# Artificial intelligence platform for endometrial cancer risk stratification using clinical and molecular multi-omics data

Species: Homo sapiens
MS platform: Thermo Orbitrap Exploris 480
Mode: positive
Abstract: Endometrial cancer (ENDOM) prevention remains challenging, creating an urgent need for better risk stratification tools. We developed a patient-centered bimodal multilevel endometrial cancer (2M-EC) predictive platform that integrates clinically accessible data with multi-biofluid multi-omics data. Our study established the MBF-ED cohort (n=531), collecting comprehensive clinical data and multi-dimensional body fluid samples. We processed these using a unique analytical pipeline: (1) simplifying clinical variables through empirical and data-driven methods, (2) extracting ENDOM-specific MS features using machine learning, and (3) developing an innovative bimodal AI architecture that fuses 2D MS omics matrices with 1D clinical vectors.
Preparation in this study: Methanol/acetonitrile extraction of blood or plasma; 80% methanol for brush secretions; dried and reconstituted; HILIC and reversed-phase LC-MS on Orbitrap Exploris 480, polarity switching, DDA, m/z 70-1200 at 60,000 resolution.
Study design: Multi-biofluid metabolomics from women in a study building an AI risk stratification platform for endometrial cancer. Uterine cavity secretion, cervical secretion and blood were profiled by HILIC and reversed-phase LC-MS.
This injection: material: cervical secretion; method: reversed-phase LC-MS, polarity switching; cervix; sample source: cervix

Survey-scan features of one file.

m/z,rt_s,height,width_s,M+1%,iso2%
72.937,13,8.2e5,5,-,-
556.442,16,3.7e5,3,-,-
72.937,21,8.5e5,6,-,-
88.023,25,5.7e5,18,-,-
81.070,33,1.1e6,26,-,-
72.937,33,1.0e6,13,-,-
258.998,34,9.0e5,3,-,-
82.537,34,8.2e5,2,-,-
74.060,34,4.6e5,7,-,-
261.031,35,2.2e6,3,-,-
184.045,35,1.1e6,3,-,-
325.023,35,1.0e6,3,-,-
143.055,35,7.8e5,6,-,-
277.008,35,7.6e5,3,-,-
162.066,35,7.5e5,6,-,-
274.969,35,7.4e5,3,-,-
165.051,35,6.7e5,5,-,-
143.019,35,6.5e5,5,-,-
322.990,35,6.0e5,3,-,-
285.009,35,5.1e5,2,-,-
72.081,35,3.8e5,3,-,-
513.007,35,3.8e5,3,-,-
101.008,35,4.6e6,5,13,13
161.029,35,3.9e6,5,-,-
288.992,35,1.6e6,3,-,-
160.045,35,1.5e6,5,-,-
184.082,35,1.3e6,5,-,-
163.063,35,1.0e6,4,-,-
203.113,35,5.4e5,3,-,-
183.011,35,4.9e5,4,-,-
370.995,35,3.8e5,2,-,-
411.010,36,4.1e6,5,27,-
426.987,36,3.1e6,5,-,-
179.040,36,2.1e6,5,-,-
179.077,36,1.1e6,5,-,-
137.029,36,8.4e5,4,-,-
163.027,36,6.8e5,4,-,-
299.009,36,4.0e5,2,-,-
82.537,37,2.7e6,5,-,-
82.014,37,2.1e6,5,-,-
100.024,37,1.4e6,5,-,-
584.980,37,1.0e6,3,-,-
392.989,37,9.0e5,3,-,-
474.992,37,8.6e5,4,-,-
657.019,37,3.9e6,4,31,22
79.018,37,2.9e6,32,-,-
721.001,37,2.4e6,4,33,-
556.996,37,1.7e6,4,-,-
228.984,37,1.3e6,3,-,-
985.030,37,1.0e6,3,-,-
442.960,37,9.8e5,5,-,-
88.023,37,9.8e5,5,-,-
72.028,37,8.8e5,4,-,-
77.221,37,7.7e5,3,-,-
169.095,37,6.9e5,3,-,-
739.022,38,4.5e6,4,34,29
837.001,38,3.9e6,3,-,-
899.995,38,3.8e6,3,-,-
360.958,38,3.7e6,5,-,-
606.966,38,2.8e6,4,-,-
821.025,38,2.8e6,4,38,-
903.029,38,2.4e6,3,31,-
933.010,38,2.2e6,3,-,-
638.998,38,1.9e6,4,-,-
802.019,38,1.8e6,3,-,-
1097.017,38,1.7e6,3,-,-
664.998,38,1.5e6,3,-,-
747.000,38,1.3e6,3,-,-
934.977,38,1.3e6,3,-,-
1056.516,38,1.2e6,3,-,-
519.088,38,1.2e6,3,-,-
376.931,38,1.2e6,4,-,-
540.937,38,1.2e6,3,-,-
803.004,38,1.1e6,4,-,-
582.995,38,1.0e6,3,-,-
341.067,38,9.9e5,4,-,-
177.061,38,9.3e5,5,-,-
122.964,38,8.8e5,5,-,-
1105.003,39,4.5e6,3,-,-
1038.972,39,4.4e6,3,-,-
524.963,39,4.1e6,4,-,-
382.949,39,3.9e6,3,-,-
644.933,39,3.1e6,3,-,-
974.011,39,3.0e6,2,-,-
75.446,39,3.0e6,3,-,-
810.006,39,3.0e6,2,-,-
480.926,39,3.0e6,3,-,-
688.970,39,3.0e6,3,-,-
892.008,39,2.9e6,3,-,-
302.944,39,2.8e6,4,-,-
191.077,39,2.5e6,4,-,-
884.021,39,2.5e6,3,-,-
817.992,39,2.5e6,2,-,-
500.991,39,2.5e6,3,-,-
770.971,39,2.3e6,3,-,-
919.003,39,2.3e6,3,-,-
1015.013,39,2.3e6,2,-,-
93.669,39,2.3e6,3,-,-
84.558,39,2.2e6,3,-,-
852.975,39,2.1e6,3,-,-
